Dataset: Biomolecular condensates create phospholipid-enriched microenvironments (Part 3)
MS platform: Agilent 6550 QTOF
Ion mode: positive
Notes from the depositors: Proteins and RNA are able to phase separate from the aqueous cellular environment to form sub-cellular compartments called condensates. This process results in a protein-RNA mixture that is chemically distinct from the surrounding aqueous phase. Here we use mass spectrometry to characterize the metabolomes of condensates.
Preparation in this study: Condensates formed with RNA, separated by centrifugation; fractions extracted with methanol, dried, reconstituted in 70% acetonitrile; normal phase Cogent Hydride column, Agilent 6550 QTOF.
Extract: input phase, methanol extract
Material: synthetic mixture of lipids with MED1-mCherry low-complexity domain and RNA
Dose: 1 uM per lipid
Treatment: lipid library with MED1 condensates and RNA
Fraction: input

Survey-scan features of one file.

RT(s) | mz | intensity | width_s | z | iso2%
35 | 308.117 | 5.4e5 | 11 | 1 | -
35 | 346.010 | 3.1e5 | 3 | - | -
35 | 251.237 | 3.1e5 | 24 | 1 | -
35 | 638.101 | 2.7e5 | 5 | 1 | -
35 | 237.221 | 1.6e5 | 22 | - | -
35 | 420.332 | 1.6e5 | 44 | 1 | -
35 | 329.096 | 1.1e5 | 5 | - | -
35 | 317.056 | 1.1e5 | 4 | - | -
35 | 338.342 | 1.1e5 | 4 | - | -
35 | 674.462 | 1.0e5 | 3 | - | -
35 | 225.149 | 9.6e4 | 43 | - | -
35 | 291.266 | 9.2e4 | 22 | - | -
35 | 277.252 | 9.1e4 | 7 | - | -
35 | 149.023 | 8.7e4 | 43 | - | -
35 | 321.315 | 8.7e4 | 43 | - | -
35 | 263.236 | 8.4e4 | 24 | - | -
35 | 129.066 | 6.9e4 | 21 | - | -
35 | 249.221 | 6.0e4 | 24 | - | -
35 | 265.253 | 6.0e4 | 7 | - | -
35 | 371.316 | 5.9e4 | 12 | - | -
35 | 335.331 | 5.8e4 | 43 | - | -
35 | 391.284 | 5.4e4 | 43 | - | -
36 | 321.130 | 5.1e5 | 20 | 1 | -
36 | 930.192 | 3.0e5 | 17 | 1 | 11
36 | 325.201 | 1.9e5 | 43 | - | -
36 | 221.117 | 1.7e5 | 43 | - | -
36 | 311.186 | 1.6e5 | 17 | - | -
36 | 223.206 | 1.3e5 | 42 | - | -
36 | 249.108 | 1.1e5 | 14 | - | -
36 | 292.114 | 8.0e4 | 26 | - | -
36 | 609.146 | 7.8e4 | 11 | - | -
36 | 59.060 | 4.7e4 | 19 | - | -
36 | 279.160 | 4.5e4 | 43 | - | -
37 | 901.238 | 1.0e5 | 17 | 1 | -
37 | 419.088 | 8.4e4 | 11 | - | -
37 | 316.083 | 7.2e4 | 18 | - | -
41 | 311.203 | 1.2e5 | 15 | - | -
41 | 89.071 | 5.8e4 | 25 | - | -
44 | 168.102 | 4.6e4 | 20 | - | -
46 | 293.100 | 2.1e7 | 41 | 1 | 3
46 | 293.175 | 3.0e6 | 42 | - | -
46 | 160.060 | 2.4e5 | 32 | - | -
46 | 371.076 | 1.3e5 | 17 | - | -
47 | 159.077 | 1.2e5 | 17 | - | -
47 | 260.166 | 9.1e4 | 24 | - | -
47 | 132.066 | 7.4e4 | 32 | - | -
48 | 235.093 | 2.1e5 | 19 | - | -
48 | 187.072 | 1.3e5 | 16 | - | -
49 | 189.087 | 2.4e5 | 14 | - | -
49 | 247.093 | 6.2e4 | 28 | - | -
50 | 131.082 | 7.4e4 | 16 | - | -
50 | 143.082 | 4.4e4 | 17 | - | -
51 | 227.200 | 4.5e4 | 43 | - | -
52 | 773.587 | 1.2e5 | 40 | 1 | -
52 | 241.216 | 4.6e4 | 43 | - | -
53 | 311.198 | 1.7e5 | 12 | - | -
53 | 266.212 | 9.7e4 | 41 | - | -
53 | 295.206 | 9.2e4 | 18 | - | -
53 | 277.181 | 6.9e4 | 42 | - | -
54 | 294.206 | 4.7e5 | 42 | - | -
57 | 335.011 | 5.6e4 | 12 | - | -
57 | 312.214 | 4.3e4 | 7 | - | -
61 | 674.463 | 1.1e5 | 18 | 1 | -
61 | 475.298 | 6.8e4 | 15 | 1 | -
61 | 452.395 | 5.8e4 | 12 | 1 | -
61 | 466.410 | 5.6e4 | 12 | - | -
61 | 903.379 | 5.4e4 | 15 | - | -
61 | 438.379 | 4.9e4 | 13 | - | -
62 | 510.437 | 8.2e4 | 11 | 1 | -
62 | 424.364 | 5.6e4 | 12 | - | -
62 | 492.324 | 5.6e4 | 14 | - | -
62 | 312.208 | 4.6e4 | 12 | - | -
63 | 496.421 | 7.5e4 | 11 | 1 | -
64 | 415.212 | 8.9e4 | 41 | - | -
64 | 792.629 | 8.4e4 | 16 | 1 | -
64 | 468.390 | 6.6e4 | 10 | 1 | -
64 | 482.406 | 5.9e4 | 11 | 1 | -
65 | 540.447 | 6.7e4 | 9 | 1 | -
65 | 554.463 | 6.3e4 | 10 | 1 | -
65 | 354.229 | 6.2e4 | 27 | - | -
65 | 165.054 | 4.9e4 | 41 | - | -
66 | 310.202 | 7.9e5 | 41 | - | -
66 | 311.197 | 1.9e5 | 13 | - | -
66 | 292.191 | 9.1e4 | 41 | - | -
66 | 60.044 | 8.1e4 | 51 | - | -
66 | 526.432 | 5.6e4 | 9 | 1 | -
67 | 238.144 | 7.0e4 | 41 | - | -
67 | 512.417 | 6.0e4 | 8 | 1 | -
67 | 250.988 | 5.1e4 | 9 | - | -
68 | 504.325 | 4.2e6 | 9 | 1 | 5
68 | 487.298 | 8.2e5 | 10 | 1 | 5
68 | 565.275 | 2.5e5 | 10 | 1 | -
68 | 582.301 | 1.1e5 | 9 | 1 | -
68 | 532.354 | 9.0e4 | 13 | 1 | -
68 | 584.473 | 6.2e4 | 5 | - | -
68 | 598.489 | 6.0e4 | 6 | - | -
68 | 570.457 | 5.4e4 | 5 | - | -
68 | 556.443 | 5.3e4 | 4 | - | -
69 | 545.351 | 4.3e5 | 7 | 1 | 7
69 | 973.587 | 1.3e5 | 3 | 1 | -
